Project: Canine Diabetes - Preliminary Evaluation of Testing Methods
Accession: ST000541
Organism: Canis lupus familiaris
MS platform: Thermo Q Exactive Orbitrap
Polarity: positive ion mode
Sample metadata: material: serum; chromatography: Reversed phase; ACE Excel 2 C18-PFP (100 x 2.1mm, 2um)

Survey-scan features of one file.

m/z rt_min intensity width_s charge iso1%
153.0886 0.06 3.7e5 1 - -
77.5001 0.06 5.2e5 1 - -
126.0771 0.06 4.6e5 1 - -
127.0613 0.06 3.2e5 1 - -
156.0511 0.06 2.0e5 1 - -
137.0566 0.06 1.8e5 1 - -
169.0828 0.06 1.2e5 1 - -
154.0720 0.06 1.1e5 1 - -
103.9553 0.06 1.0e5 1 - -
146.9799 0.06 9.3e5 1 - -
810.5990 0.06 9.0e5 1 1 54
74.0964 0.06 7.6e5 1 - -
176.9524 0.06 7.5e5 1 - -
812.6142 0.06 7.2e5 1 1 50
103.0864 0.06 6.4e5 1 - -
88.0756 0.06 4.5e5 2 - -
97.0760 0.06 4.1e5 1 - -
217.9788 0.06 4.1e5 1 - -
165.1132 0.06 3.8e5 1 - -
90.9766 0.06 3.2e5 1 - -
87.0553 0.06 3.1e5 1 - -
838.6308 0.06 2.9e5 1 - -
142.9910 0.06 2.5e5 1 - -
447.3828 0.06 2.5e5 1 - -
758.5678 0.06 2.4e5 1 - -
806.5667 0.06 2.2e5 1 1 69
165.9827 0.06 1.8e5 1 - -
125.0706 0.06 1.7e5 1 - -
121.0508 0.06 1.7e5 1 - -
199.9748 0.06 1.6e5 1 - -
143.0812 0.06 1.6e5 1 - -
78.4999 0.06 1.4e5 1 - -
84.0555 0.06 1.3e5 1 - -
103.0614 0.06 1.1e5 1 - -
116.0451 0.06 9.8e4 1 - -
282.9094 0.07 1.0e6 1 1 18
130.5330 0.07 9.0e5 1 - -
432.7627 0.07 7.8e5 1 2 56
226.0114 0.07 7.4e5 1 - -
120.0147 0.07 6.6e5 1 - -
100.0137 0.07 6.3e5 1 - -
105.0421 0.07 6.2e5 1 - -
113.5182 0.07 5.8e5 1 - -
92.5031 0.07 5.4e5 1 - -
420.2648 0.07 5.4e5 1 - -
242.2834 0.07 5.4e5 1 - -
433.7695 0.07 5.3e5 1 - -
165.0904 0.07 5.3e5 1 - -
205.0166 0.07 4.9e5 1 - -
166.0972 0.07 4.2e5 1 - -
254.9146 0.07 3.9e5 1 - -
133.5299 0.07 3.6e5 1 - -
91.0054 0.07 3.4e5 1 - -
125.0819 0.07 3.1e5 1 - -
760.5815 0.07 3.0e5 1 - -
108.5178 0.07 3.0e5 2 - -
446.7786 0.07 2.3e5 1 - -
133.0323 0.07 2.3e5 1 - -
145.9539 0.07 2.2e5 1 - -
115.0862 0.07 2.1e5 1 - -
430.7468 0.07 2.1e5 1 - -
70.9911 0.07 2.1e5 1 - -
241.8831 0.07 2.0e5 1 - -
506.3598 0.07 1.9e5 1 - -
209.9455 0.07 1.8e5 1 - -
119.5169 0.07 1.7e5 1 - -
171.1487 0.07 1.7e5 34 - -
126.0660 0.07 1.6e5 1 - -
79.9964 0.07 1.3e5 1 - -
116.0301 0.07 1.3e5 1 - -
100.0109 0.07 7.6e5 1 - -
140.9954 0.07 7.4e5 1 - -
163.9904 0.07 6.4e5 1 - -
77.5001 0.07 6.3e5 1 - -
132.0353 0.07 6.0e5 1 - -
101.5086 0.07 6.0e5 1 - -
91.0078 0.07 5.8e5 1 - -
153.9927 0.07 5.3e5 1 - -
78.9987 0.07 4.4e5 1 - -
118.0278 0.07 4.1e5 1 - -
185.9826 0.07 2.9e5 1 - -
228.0068 0.07 2.8e5 1 - -
122.0963 0.07 2.6e5 1 - -
123.0912 0.07 2.3e5 1 - -
116.5291 0.07 2.2e5 1 - -
92.0064 0.07 1.8e5 1 - -
93.5030 0.07 1.6e5 1 - -
118.5267 0.07 1.3e5 1 - -
136.9996 0.07 8.3e4 1 - -
114.5163 0.07 7.8e4 1 - -
200.9952 0.07 9.8e5 1 - -
162.9977 0.07 9.4e5 4 - -
152.9945 0.07 8.2e5 1 - -
107.5172 0.07 8.1e5 1 - -
168.9873 0.07 7.8e5 1 - -
105.5197 0.07 6.9e5 1 - -
137.9873 0.07 6.5e5 1 - -
87.0040 0.07 4.9e5 1 - -
122.9638 0.07 4.8e5 1 - -
234.9558 0.07 4.5e5 1 - -
327.9175 0.07 4.3e5 1 - -
271.9155 0.07 4.0e5 1 - -
286.8916 0.07 3.8e5 1 - -
201.9903 0.07 3.6e5 1 - -
119.5226 0.07 3.6e5 1 - -
197.0004 0.07 3.5e5 1 - -
138.4949 0.07 3.5e5 1 - -
196.0163 0.07 3.4e5 1 - -
259.8931 0.07 3.2e5 1 - -
96.5144 0.07 3.1e5 1 - -
131.9740 0.07 3.0e5 1 - -
163.4906 0.07 3.0e5 1 - -
77.0009 0.07 2.9e5 1 - -
96.9605 0.07 2.9e5 1 - -
312.9415 0.07 2.6e5 1 - -
108.0228 0.07 2.6e5 1 - -
132.0034 0.07 2.4e5 33 - -
116.1068 0.07 2.2e5 1 - -
78.5006 0.07 2.0e5 1 - -
108.0152 0.07 2.0e5 1 - -
117.5294 0.07 2.0e5 1 - -
223.0140 0.07 1.9e5 1 - -
72.9368 0.07 1.5e5 1 - -
126.0910 0.07 1.1e5 1 - -
142.9773 0.07 1.0e5 1 - -
127.9610 0.07 8.8e4 1 - -
147.4766 0.07 8.7e4 1 - -
276.8954 0.07 8.6e4 1 - -
130.5214 0.08 7.2e5 1 - -
195.9929 0.08 6.6e5 2 - -
116.5239 0.08 4.1e5 1 - -
167.9982 0.08 3.5e5 1 - -
119.0134 0.08 3.3e5 1 - -
149.9876 0.08 2.6e5 1 - -
147.9703 0.08 2.5e5 1 - -
115.9640 0.08 1.9e5 2 - -
104.0704 0.08 1.3e5 12 - -
152.4773 0.08 1.3e5 1 - -
178.9901 0.08 1.2e5 1 - -
130.5088 0.08 1.2e5 3 - -
193.5037 0.08 1.0e5 1 - -
189.9798 0.08 1.0e5 1 - -
72.0445 0.08 8.5e4 20 - -
79.0178 0.08 3.1e5 1 - -
131.0815 0.08 2.4e5 2 - -
126.9717 0.08 2.1e5 1 - -
75.0553 0.08 1.9e5 5 - -
125.5294 0.08 1.9e5 1 - -
169.9972 0.08 1.6e5 2 - -
129.0656 0.08 1.1e5 33 - -
72.0808 0.08 9.5e4 6 - -
83.5358 0.08 8.3e4 9 - -
86.0964 0.08 3.6e5 6 - -
226.9742 0.08 9.2e4 7 - -
134.0446 0.08 9.0e4 32 - -
164.9941 0.08 8.7e4 6 - -
104.1068 0.09 4.5e5 24 - -
82.5371 0.09 4.1e5 11 - -
84.0444 0.09 1.5e5 32 - -
218.9836 0.09 1.1e5 5 - -
172.9768 0.10 1.6e5 14 - -
211.0020 0.10 9.6e4 9 - -
102.0628 0.11 1.0e5 13 - -
80.0495 0.11 1.0e5 18 - -
93.0213 0.11 8.1e4 6 - -
76.0393 0.11 1.3e5 34 - -
163.0454 0.12 1.7e5 18 - -
255.9433 0.12 8.8e4 11 - -
185.0229 0.14 6.3e5 14 1 5
108.0444 0.14 1.2e5 19 - -
161.0498 0.14 1.2e5 16 - -
91.5423 0.14 8.3e4 9 - -
176.9716 0.15 3.6e5 31 - -
186.9559 0.15 2.5e5 32 - -
113.0345 0.15 1.1e5 33 - -
126.0549 0.15 8.8e4 32 - -
122.0600 0.15 8.4e4 31 - -
87.0441 0.16 6.5e5 16 - -
85.0648 0.16 2.1e5 20 - -
97.0396 0.16 8.4e4 31 - -
83.0492 0.16 8.4e4 32 - -
129.0908 0.17 7.3e5 25 1 8
94.0054 0.17 6.3e5 19 - -
113.0596 0.17 4.4e5 32 - -
111.0803 0.17 2.6e5 30 - -
85.0284 0.17 2.4e5 32 - -
99.0804 0.17 2.1e5 21 - -
96.0025 0.17 2.1e5 19 - -
113.0960 0.17 2.1e5 28 - -
171.1377 0.17 1.2e5 32 - -
157.1221 0.19 2.0e5 32 1 10
97.0648 0.19 1.5e5 26 - -
155.1064 0.19 1.0e5 32 - -
95.0855 0.19 7.9e4 29 - -
143.1064 0.21 4.0e5 31 - -
99.0441 0.21 2.9e5 32 - -
125.0960 0.21 2.3e5 31 1 9
86.0600 0.21 1.7e5 33 - -
100.0756 0.21 1.4e5 34 - -
111.0552 0.21 9.1e4 33 - -
114.0549 0.22 3.2e5 32 - -
128.0705 0.22 1.7e5 33 - -
125.0597 0.22 1.5e5 31 - -
109.1011 0.22 1.2e5 31 - -
131.0701 0.22 1.0e5 32 - -
200.9953 0.23 5.7e5 28 1 6
117.0546 0.23 2.8e5 31 - -
88.0393 0.23 2.4e5 30 - -
157.0858 0.23 1.0e5 31 - -
81.0699 0.23 8.7e4 26 - -
127.0753 0.25 3.0e5 31 - -
102.0548 0.25 2.8e5 32 - -
127.1116 0.25 1.7e5 32 - -
139.1116 0.25 1.2e5 31 - -
112.0392 0.25 1.2e5 33 - -
141.0909 0.26 2.1e5 31 - -
129.0547 0.26 2.0e5 31 - -
143.0701 0.26 1.6e5 31 - -
111.0439 0.26 1.4e5 32 - -
139.0753 0.28 1.2e5 31 - -
145.9538 0.28 1.0e5 28 - -
107.0490 0.28 8.5e4 30 - -
118.0499 0.28 8.4e4 32 - -
115.0389 0.29 1.8e5 29 - -
100.0392 0.32 2.3e5 32 - -
103.0389 0.32 1.9e5 30 - -
149.0359 0.32 9.2e4 29 - -
130.0498 0.33 1.0e5 30 - -
157.9928 0.33 8.8e4 27 - -
120.0766 0.34 1.8e5 28 - -
104.0341 0.36 1.2e5 32 - -
177.9794 0.37 3.2e5 26 - -
142.9617 0.39 1.2e5 21 - -
123.0441 0.40 7.9e4 29 - -
122.0191 0.42 4.4e5 29 - -
140.0295 0.42 7.8e4 26 - -
127.0389 0.44 1.1e5 33 - -
163.9645 0.46 9.3e4 26 - -
150.0139 0.47 4.0e5 30 - -
141.9779 0.47 8.0e4 18 - -
139.9820 0.50 5.7e5 29 - -
89.0346 0.50 2.2e5 29 - -
120.0555 0.50 1.0e5 31 - -
116.9661 0.51 2.1e5 21 - -
161.9689 0.51 1.7e5 28 - -
149.9402 0.51 1.1e5 25 - -
153.9555 0.53 9.3e4 22 - -
200.9719 0.53 9.2e4 32 - -
167.9768 0.53 8.4e4 29 - -
126.9980 0.54 1.7e5 20 - -
99.0033 0.54 1.6e5 20 - -
136.9530 0.55 6.5e5 20 - -
139.9631 0.55 3.6e5 28 - -
157.9736 0.55 2.5e5 27 - -
164.9478 0.55 1.0e5 18 - -
100.9315 0.55 9.1e4 28 - -
113.0233 0.55 8.5e4 28 - -
97.9684 0.55 8.4e4 28 - -
118.9425 0.57 8.5e5 22 1 2
135.9452 0.57 2.4e5 25 - -
138.0341 0.57 1.1e5 27 - -
184.9688 0.57 8.3e4 5 - -
148.0182 0.58 3.9e5 10 - -
134.9867 0.58 2.6e5 7 - -
152.9971 0.58 2.0e5 7 - -
97.0077 0.58 1.6e5 7 - -
176.0131 0.58 1.5e5 8 - -
116.0526 0.58 1.3e5 28 - -
171.9914 0.60 9.1e5 5 - -
100.0327 0.60 9.1e5 5 - -
169.9599 0.60 9.1e5 4 - -
158.0026 0.60 9.0e5 7 1 4
146.0296 0.60 8.2e5 4 1 13
120.0235 0.60 8.1e5 7 1 6
97.0284 0.60 7.7e5 26 - -
108.5363 0.60 7.1e5 6 - -
171.9587 0.60 6.7e5 4 - -
86.9927 0.60 6.1e5 3 1 12
130.0078 0.60 5.7e5 7 - -
194.9745 0.60 5.2e5 4 - -
126.9366 0.60 5.1e5 3 - -
144.9471 0.60 4.7e5 4 - -
79.5195 0.60 4.1e5 4 - -
132.9980 0.60 4.0e5 3 - -
144.9919 0.60 3.6e5 4 1 18
97.9913 0.60 3.6e5 4 - -
169.0456 0.60 3.5e5 4 - -
128.9336 0.60 3.3e5 4 - -
91.0243 0.60 3.1e5 4 - -
156.0139 0.60 2.9e5 3 - -
88.5248 0.60 2.9e5 6 - -
129.9793 0.60 2.9e5 5 - -
106.9919 0.60 2.9e5 6 - -
97.5337 0.60 2.7e5 4 - -
125.0024 0.60 2.6e5 7 - -
100.0291 0.60 2.6e5 5 - -
146.9440 0.60 2.5e5 4 - -
203.0334 0.60 2.3e5 5 - -
81.0143 0.60 2.3e5 3 - -
190.0021 0.60 2.2e5 5 - -
91.5237 0.60 2.1e5 4 - -
130.9323 0.60 2.1e5 3 - -
123.0137 0.60 2.0e5 3 1 15
147.9894 0.60 2.0e5 4 - -
83.5359 0.60 1.9e5 3 - -
106.5389 0.60 1.9e5 4 - -
82.0224 0.60 1.9e5 2 - -
208.9895 0.60 1.9e5 3 - -
187.9863 0.60 1.9e5 4 - -
148.9430 0.60 1.9e5 3 - -
83.0372 0.60 1.8e5 3 - -
118.9839 0.60 1.8e5 3 - -
93.0153 0.60 1.7e5 4 - -
100.0244 0.60 1.6e5 3 - -
105.9628 0.60 1.6e5 4 - -
255.9438 0.60 1.6e5 3 - -
94.0451 0.60 1.5e5 3 - -
102.5182 0.60 1.4e5 5 - -
195.9678 0.60 1.4e5 5 - -
119.0010 0.60 1.4e5 4 - -
169.9757 0.60 1.4e5 4 - -
104.5233 0.60 1.3e5 4 - -
273.9543 0.60 1.3e5 3 - -
174.0244 0.60 1.3e5 3 - -
88.5210 0.60 1.3e5 4 - -
70.5142 0.60 1.2e5 4 - -
116.0018 0.60 1.1e5 4 - -
91.5423 0.60 1.1e5 3 - -
107.9598 0.60 1.1e5 3 - -
163.0025 0.60 1.1e5 4 - -
185.9738 0.60 1.1e5 3 - -
114.9875 0.60 9.8e4 3 - -
210.9863 0.60 9.2e4 3 - -
109.0343 0.60 9.0e4 2 - -
117.5416 0.60 9.0e4 3 - -
93.5129 0.60 8.9e4 3 - -
204.0285 0.60 8.8e4 3 - -
172.9420 0.60 8.7e4 3 - -
113.5286 0.60 8.0e4 5 - -
232.9276 0.61 4.1e5 3 - -
116.0705 0.61 3.8e5 3 - -
214.9170 0.61 3.5e5 3 - -
89.1074 0.61 1.8e5 5 - -
106.9630 0.61 1.3e5 4 - -
129.1384 0.61 1.2e5 6 - -
72.0808 0.61 1.2e5 4 - -
216.9500 0.61 1.0e5 3 - -
250.9380 0.61 9.6e4 3 - -
100.5290 0.61 8.4e4 4 - -
82.0137 0.61 7.9e4 3 - -
133.0969 0.62 8.0e5 3 - -
130.0861 0.62 4.2e5 4 - -
156.0419 0.62 4.1e5 4 - -
282.9043 0.62 3.0e5 2 - -
211.9839 0.62 1.6e5 2 - -
201.9920 0.62 1.1e5 5 - -
168.9664 0.63 1.5e5 4 - -
165.0521 0.63 1.2e5 5 - -
160.9678 0.65 5.6e5 4 - -
244.9220 0.65 5.4e5 3 - -
96.0419 0.65 2.6e5 5 - -
105.0423 0.65 2.4e5 5 - -
151.0727 0.65 2.0e5 5 - -
121.0371 0.65 2.0e5 5 - -
165.0885 0.65 1.9e5 5 - -
153.0519 0.65 1.5e5 5 - -
167.0674 0.65 1.3e5 4 - -
176.9357 0.65 1.2e5 4 - -
78.0314 0.65 1.2e5 4 - -
181.0831 0.65 1.1e5 4 - -
179.1037 0.65 1.1e5 5 - -
111.0164 0.65 1.1e5 5 - -
313.0353 0.65 8.1e4 3 - -
203.2226 0.66 3.7e5 5 - -
124.0368 0.66 2.9e5 5 - -
110.0211 0.66 2.7e5 5 - -
132.9871 0.66 1.6e5 5 - -
123.0413 0.66 1.4e5 5 - -
179.0673 0.66 1.2e5 5 - -
169.0944 0.67 9.1e5 5 - -
538.7982 0.67 7.1e5 2 - -
177.0605 0.67 6.4e5 2 - -
155.0788 0.67 6.4e5 3 - -
259.0638 0.67 3.2e5 4 - -
327.0512 0.67 2.9e5 4 - -
125.0320 0.67 2.1e5 5 - -
108.9486 0.67 1.2e5 4 - -
126.0160 0.67 8.4e4 5 - -
122.9243 0.68 6.7e5 3 - -
185.0419 0.68 1.1e5 5 - -
112.0367 0.70 2.8e5 3 - -
187.1183 0.71 6.2e5 2 - -
110.0712 0.71 4.2e5 4 - -
124.8972 0.71 1.8e5 3 - -
70.0649 0.71 1.7e5 2 - -
179.0547 0.71 8.5e4 4 - -
150.0756 0.72 8.7e5 3 - -
205.0675 0.72 4.6e5 3 - -
134.0448 0.72 2.4e5 2 - -
88.0393 0.72 2.2e5 3 - -
